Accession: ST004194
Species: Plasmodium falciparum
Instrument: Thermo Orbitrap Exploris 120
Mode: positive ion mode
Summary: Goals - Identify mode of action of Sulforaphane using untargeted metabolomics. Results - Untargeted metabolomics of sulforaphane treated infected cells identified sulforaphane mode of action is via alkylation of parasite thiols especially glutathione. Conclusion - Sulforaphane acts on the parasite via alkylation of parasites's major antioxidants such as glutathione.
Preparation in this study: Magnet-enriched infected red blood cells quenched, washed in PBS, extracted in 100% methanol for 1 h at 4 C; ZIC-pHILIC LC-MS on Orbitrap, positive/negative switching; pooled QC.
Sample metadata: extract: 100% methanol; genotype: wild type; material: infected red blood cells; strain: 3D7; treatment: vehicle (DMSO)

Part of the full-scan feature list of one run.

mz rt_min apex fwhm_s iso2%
152.057 9.68 2.4e6 13 -
224.128 9.73 3.9e6 85 -
75.502 9.73 3.0e6 11 -
229.155 9.74 3.7e6 13 -
327.159 9.77 5.9e6 16 -
116.071 9.79 1.6e8 13 -
70.065 9.79 6.3e6 8 -
731.240 9.80 2.9e6 13 11
90.091 9.84 4.7e6 11 -
255.101 9.85 6.9e6 18 6
75.502 9.87 3.0e6 13 -
227.175 9.93 4.7e7 91 -
340.761 9.93 4.4e7 161 -
160.133 9.93 1.1e7 12 -
162.112 9.97 3.6e7 12 1
146.118 9.97 1.2e7 12 -
701.494 9.97 5.4e6 34 -
327.130 10.02 1.8e7 14 1
385.129 10.02 1.4e7 15 5
596.217 10.02 7.6e6 13 -
234.077 10.02 3.4e6 22 -
90.091 10.08 3.6e6 28 -
182.081 10.10 1.4e7 7 -
118.123 10.11 5.7e6 45 -
166.053 10.11 3.3e6 6 -
246.181 10.16 5.9e6 13 -
75.502 10.16 3.1e6 37 -
461.272 10.20 8.2e6 15 3
118.123 10.22 4.8e6 30 -
166.053 10.22 4.5e6 11 6
441.202 10.25 5.8e6 12 5
230.114 10.28 2.5e7 14 1
559.158 10.31 9.9e6 15 3
258.110 10.31 8.2e6 11 -
73.791 10.31 3.2e6 5 -
348.070 10.35 1.9e7 15 -
360.224 10.35 2.5e6 18 -
73.791 10.37 4.2e6 4 -
664.117 10.38 8.9e7 16 5
332.562 10.40 2.4e7 15 -
214.091 10.40 6.9e6 39 -
542.069 10.40 3.4e6 15 -
212.095 10.41 1.6e8 39 -
90.091 10.43 3.2e6 12 -
123.055 10.45 6.3e6 26 -
436.746 10.46 3.0e6 18 -
184.073 10.48 4.4e6 23 -
490.251 10.48 3.1e6 13 -
233.113 10.51 2.5e6 14 -
473.120 10.58 2.0e7 13 2
344.066 10.61 2.4e6 12 -
258.110 10.66 7.2e7 14 1
665.101 10.66 3.1e6 11 5
90.091 10.69 3.1e6 4 -
234.077 10.72 4.9e6 15 4
338.182 10.72 3.2e6 15 -
701.494 10.73 4.4e6 29 -
90.091 10.76 3.6e6 7 -
104.071 10.80 3.0e6 67 -
205.068 10.80 2.8e6 9 -
251.070 10.81 3.5e6 14 -
90.091 10.87 3.2e6 4 -
519.179 10.89 1.0e7 13 8
308.091 10.90 1.8e8 12 4
215.618 10.90 9.2e6 12 -
615.175 10.90 7.7e6 11 -
430.230 10.90 5.4e6 12 3
616.177 10.90 5.2e6 30 -
404.214 10.92 7.3e6 10 -
330.073 10.92 4.1e6 15 -
75.502 10.92 3.2e6 19 -
132.066 10.98 1.7e7 8 -
491.157 10.99 7.0e6 8 4
132.077 11.01 4.7e7 4 -
75.502 11.01 2.8e6 4 -
498.402 11.01 2.7e6 80 -
132.077 11.07 1.3e8 5 -
184.067 11.07 5.3e6 11 -
120.065 11.10 5.2e6 15 -
184.068 11.11 8.8e6 10 -
249.108 11.11 6.6e6 12 -
132.077 11.13 2.0e8 6 -
186.077 11.13 9.5e6 20 -
550.205 11.13 5.5e6 10 -
185.071 11.13 4.0e6 19 -
184.064 11.13 3.1e6 10 -
184.083 11.13 2.7e6 5 -
184.077 11.14 9.1e6 11 -
86.096 11.14 3.1e6 19 -
367.139 11.18 1.9e8 14 -
315.143 11.18 1.7e7 11 -
184.073 11.19 1.2e9 20 -
132.077 11.19 1.8e8 4 -
133.080 11.19 8.2e6 14 -
202.078 11.19 5.7e6 24 -
129.066 11.19 4.2e6 13 -
395.161 11.22 1.8e7 17 3
427.106 11.22 6.0e6 16 -
343.165 11.22 5.0e6 10 -
369.144 11.22 3.1e6 15 -
75.502 11.22 3.1e6 18 -
132.077 11.24 1.3e8 4 -
156.077 11.24 7.8e6 5 -
471.159 11.24 5.1e6 13 -
184.080 11.27 5.4e6 5 -
184.083 11.27 3.2e6 5 -
184.068 11.28 9.5e6 16 -
212.095 11.30 7.6e7 7 -
227.175 11.30 3.3e7 4 -
214.084 11.30 7.9e6 9 -
90.055 11.30 4.8e6 8 -
453.149 11.30 3.4e6 10 8
428.037 11.30 2.4e6 15 -
148.060 11.31 6.8e7 11 1
262.051 11.31 3.3e7 12 3
156.077 11.31 1.8e7 6 -
102.055 11.31 2.9e6 12 -
147.076 11.33 5.5e7 4 -
130.050 11.34 2.6e7 5 -
489.115 11.34 9.7e6 13 4
244.166 11.34 8.3e6 18 -
212.095 11.36 7.4e7 9 -
288.093 11.36 4.0e7 36 -
156.077 11.39 1.3e7 13 -
336.048 11.39 5.2e6 13 8
84.044 11.40 8.3e6 15 -
289.097 11.40 2.8e6 35 -
230.096 11.43 1.7e7 10 -
84.044 11.43 7.8e6 9 -
130.050 11.45 4.8e7 9 1
75.502 11.45 2.8e6 18 -
434.162 11.45 2.6e6 14 -
358.164 11.46 3.0e6 13 -
290.089 11.46 2.7e6 34 -
147.076 11.48 1.8e8 13 1
212.095 11.49 6.9e7 6 -
148.080 11.49 1.1e7 8 -
428.179 11.49 4.8e6 13 -
214.091 11.49 3.3e6 30 -
245.113 11.51 5.8e7 12 1
532.199 11.51 2.8e6 12 8
456.201 11.54 6.5e6 13 -
104.071 11.56 2.5e7 4 -
87.044 11.56 5.0e6 4 -
134.045 11.59 5.0e6 12 -
185.077 11.59 4.3e6 9 -
212.095 11.60 7.0e7 7 -
104.071 11.62 4.9e7 4 -
227.175 11.62 4.3e7 26 -
118.086 11.62 2.7e6 73 -
86.060 11.63 8.2e6 7 -
349.054 11.63 2.4e6 11 -
104.071 11.65 5.1e7 5 -
485.199 11.65 1.3e7 14 -
87.044 11.65 1.0e7 11 -
104.071 11.68 4.9e7 5 -
133.061 11.68 6.1e6 6 -
90.091 11.72 4.5e6 10 -
156.077 11.75 8.2e6 5 -
518.184 11.75 3.7e6 12 8
231.098 11.77 1.4e8 13 1
340.259 11.77 1.0e8 58 -
212.095 11.77 5.2e7 29 -
227.175 11.77 4.7e7 49 -
442.186 11.77 1.1e7 14 4
75.502 11.77 2.8e6 40 -
498.402 11.77 2.8e6 34 -
142.026 11.89 2.5e6 13 -
284.172 11.92 8.9e6 17 -
156.077 11.92 8.9e6 17 -
90.091 11.95 4.8e6 50 -
176.103 11.98 3.6e6 14 -
399.145 12.00 1.1e7 12 4
122.081 12.00 3.7e6 12 -
234.077 12.01 1.1e7 13 -
310.075 12.01 3.6e6 10 -
521.163 12.01 2.9e6 10 -
166.089 12.04 2.9e6 48 -
251.629 12.04 2.6e6 12 -
395.215 12.06 2.4e6 25 -
184.073 12.13 1.4e7 11 -
106.050 12.13 3.2e6 10 -
262.907 12.24 2.9e6 16 -
702.497 12.35 1.0e7 100 -
701.494 12.39 2.5e7 101 -
351.752 12.39 9.4e6 29 -
128.953 12.61 3.4e7 6 -
128.953 12.77 4.4e7 8 -
402.883 12.82 4.3e6 34 -
486.839 12.87 2.5e6 32 -
380.875 12.90 6.5e6 35 -
486.865 12.90 2.7e6 35 -
128.953 12.91 4.8e7 11 -
340.882 12.91 1.2e7 36 2
249.157 12.91 6.6e6 72 -
424.865 12.91 3.7e6 35 -
242.642 12.91 3.0e6 18 -
446.847 12.93 5.0e6 34 -
234.918 12.96 3.3e7 38 -
274.910 12.96 2.4e7 37 -
168.946 12.96 1.6e7 40 -
128.953 12.97 4.7e7 6 -
318.900 12.97 5.5e6 36 -
415.224 13.05 3.0e6 59 -
128.953 13.17 3.1e7 6 -
475.325 13.18 5.3e7 84 4
409.231 13.35 3.0e6 86 -
362.242 13.44 2.8e6 82 -
351.251 13.52 2.5e7 41 -
212.095 13.53 1.1e7 24 -
227.175 13.70 5.1e7 32 -
212.095 13.70 1.6e7 10 -
401.265 13.73 3.9e6 74 -
470.370 13.81 4.6e6 120 -
227.175 13.83 5.0e7 37 -
118.086 13.83 2.7e6 5 -
453.343 13.84 1.1e8 112 3
90.091 13.84 6.6e6 47 -
388.253 13.86 3.9e6 248 -
212.095 13.98 2.2e7 14 -
373.233 13.99 1.1e7 48 -
75.502 13.99 2.6e6 13 -
206.152 14.03 5.0e6 17 -
387.249 14.04 1.9e7 249 -
340.259 14.06 1.2e8 53 -
212.095 14.06 2.4e7 21 -
679.512 14.09 5.5e7 96 9
498.402 14.09 3.4e6 38 5
75.502 14.09 2.6e6 7 -
453.845 14.16 3.6e6 46 -
166.089 14.22 3.7e6 52 -
90.091 14.24 6.0e6 55 -
118.086 14.26 2.8e6 48 -
131.118 14.27 1.9e7 6 -
94.930 14.32 3.0e6 6 -
131.118 14.35 2.5e7 11 -
212.095 14.41 1.2e7 16 -
94.930 14.41 7.1e6 6 -
359.238 14.42 4.5e6 38 -
491.300 14.48 2.2e7 29 6
717.468 14.48 1.8e7 32 9
94.930 14.48 8.1e6 17 -
265.131 14.48 4.1e6 27 -
176.875 14.50 9.2e6 24 23
425.205 14.51 2.9e6 27 -
179.128 14.64 3.2e6 4 -
357.250 14.71 1.8e7 11 2
369.250 14.71 4.8e6 10 2
179.128 14.73 6.2e6 9 -
166.089 14.85 4.6e6 17 -
118.086 14.85 3.1e6 47 -
227.175 14.88 3.6e7 34 -
212.095 14.88 1.6e7 17 -
250.051 14.93 6.5e6 61 -
104.107 14.94 8.3e6 4 -
104.107 14.97 1.5e7 7 -
166.089 14.97 5.1e6 8 -
104.107 15.00 2.6e7 3 -
89.071 15.00 2.8e6 11 -
189.160 15.02 2.5e7 4 -
212.095 15.02 2.0e7 7 -
203.150 15.02 5.1e6 5 -
701.494 15.02 2.4e6 19 -
104.107 15.05 6.4e7 4 -
203.150 15.07 6.2e6 7 -
475.326 15.07 2.5e6 35 -
104.107 15.08 1.2e8 4 -
74.096 15.08 2.5e6 33 -
189.160 15.10 5.0e7 8 -
190.163 15.10 4.6e6 8 -
104.107 15.16 1.7e8 9 -
212.095 15.24 2.8e7 14 -
246.181 15.24 3.9e6 9 -
104.107 15.25 9.7e7 6 -
74.096 15.25 2.7e6 8 -
498.402 15.28 4.6e6 47 4
166.089 15.30 4.3e6 9 -
212.095 15.31 2.9e7 4 -
133.097 15.33 3.8e6 6 -
74.096 15.33 2.8e6 4 -
227.175 15.37 2.9e7 29 -
212.095 15.42 3.3e7 13 -
257.933 15.44 5.7e6 8 -
166.089 15.59 2.5e6 6 -
265.112 15.62 3.9e6 45 -
212.095 15.79 2.7e7 10 -
147.113 15.79 1.5e7 8 -
358.201 15.79 3.7e6 9 1
90.091 15.91 3.2e6 12 -
74.096 15.91 2.7e6 23 -
212.095 15.93 2.6e7 7 -
227.175 15.93 1.9e7 7 -
74.096 16.04 3.3e6 10 -
227.175 16.05 1.9e7 11 -
90.091 16.05 3.9e6 12 -
212.095 16.11 3.1e7 11 -
212.095 16.19 3.4e7 5 -
90.091 16.19 3.9e6 6 -
227.175 16.24 1.7e7 6 -
212.095 16.29 4.1e7 6 -
74.096 16.35 3.8e6 6 -
227.175 16.41 1.8e7 12 -
90.091 16.41 4.2e6 10 -
212.095 16.49 5.4e7 12 -
175.119 16.49 1.9e7 5 -
74.096 16.49 4.1e6 6 -
74.096 16.53 4.4e6 7 -
90.091 16.53 4.0e6 8 -
227.175 16.56 1.5e7 13 -
212.095 16.61 6.7e7 7 -
386.207 16.69 8.7e6 17 4
176.122 16.70 4.7e6 13 -
212.095 16.72 7.4e7 6 -
175.119 16.72 6.9e7 13 -
118.086 16.72 2.6e6 32 -
90.091 16.78 4.9e6 33 -
176.122 16.82 2.4e6 4 -
212.095 16.86 8.0e7 8 -
214.091 16.86 3.7e6 22 -
212.095 16.92 8.3e7 4 -
227.175 16.92 1.2e7 4 -
74.096 16.92 4.8e6 8 -
214.091 16.92 3.5e6 4 -
118.086 16.92 2.5e6 4 -
212.095 16.99 8.3e7 5 -
227.175 16.99 1.1e7 5 -
214.091 16.99 3.6e6 5 -
118.086 16.99 2.4e6 5 -
74.096 17.09 4.5e6 4 -
118.086 17.09 2.7e6 6 -
212.095 17.15 9.6e7 9 -
288.093 17.19 1.0e7 110 -
74.096 17.19 4.3e6 17 -
212.095 17.21 1.0e8 4 -
227.175 17.21 1.2e7 13 -
214.091 17.21 4.3e6 9 -
227.175 17.32 1.3e7 6 -
214.091 17.32 4.6e6 6 -
118.086 17.32 2.4e6 30 -
90.091 17.33 4.3e6 10 -
90.091 17.39 4.0e6 28 -
213.098 17.43 8.3e6 79 -
214.091 17.43 4.8e6 28 -
212.095 17.50 1.1e8 19 -
227.175 17.53 1.9e7 13 -
227.175 17.61 2.1e7 5 -
349.265 17.78 4.2e6 12 -
339.264 17.79 4.1e6 6 -
613.417 17.79 2.7e6 36 -
276.196 17.81 1.9e7 8 -
75.502 17.81 5.9e6 4 -
279.159 17.81 4.0e6 7 -
340.260 17.82 1.8e8 23 -
497.337 17.82 4.0e6 14 -
616.177 17.82 3.9e6 19 8
272.233 17.82 3.7e6 14 -
393.311 17.84 3.7e6 23 -
498.402 17.86 1.2e7 33 -
209.165 17.90 2.4e6 22 -
227.175 17.92 1.9e8 39 1
75.613 17.93 6.1e6 7 -
75.502 17.96 2.1e7 7 -
725.573 17.98 4.0e6 31 -
724.570 18.02 9.4e6 32 -
462.349 18.04 3.1e6 26 -
475.326 18.07 4.5e6 33 -
203.086 18.08 2.8e6 27 -
75.613 18.10 1.2e7 10 -
484.386 18.10 2.4e6 26 -
453.343 18.12 1.2e9 24 4
401.265 18.12 5.6e7 24 3
453.845 18.12 1.3e7 37 -
697.542 18.12 1.1e7 25 6
627.433 18.12 4.8e6 24 -
75.725 18.12 2.7e6 16 -
679.511 18.13 6.9e8 25 10
470.370 18.13 8.9e7 23 3
75.502 18.13 3.3e7 13 -
696.538 18.16 2.9e7 25 -
679.473 18.16 4.3e6 25 -
144.982 18.16 3.8e6 16 -
453.322 18.18 8.4e6 24 -
202.078 18.18 8.0e6 27 -
453.316 18.18 4.3e6 21 -
453.360 18.19 6.2e6 23 -
453.370 18.21 3.9e6 17 -
453.327 18.22 6.8e6 19 -
75.502 18.24 3.1e7 9 -
718.538 18.24 3.0e6 29 -
905.680 18.24 2.9e6 25 -
144.982 18.30 7.5e6 6 -
701.494 18.31 9.0e6 31 -
746.570 18.31 3.3e6 32 -
146.980 18.34 3.6e6 9 -
324.846 18.37 8.5e6 17 -
233.915 18.39 2.3e7 20 -
144.982 18.47 1.2e7 10 45
760.585 18.47 1.1e7 39 -
322.848 18.47 6.0e6 17 -
326.844 18.47 3.5e6 19 -
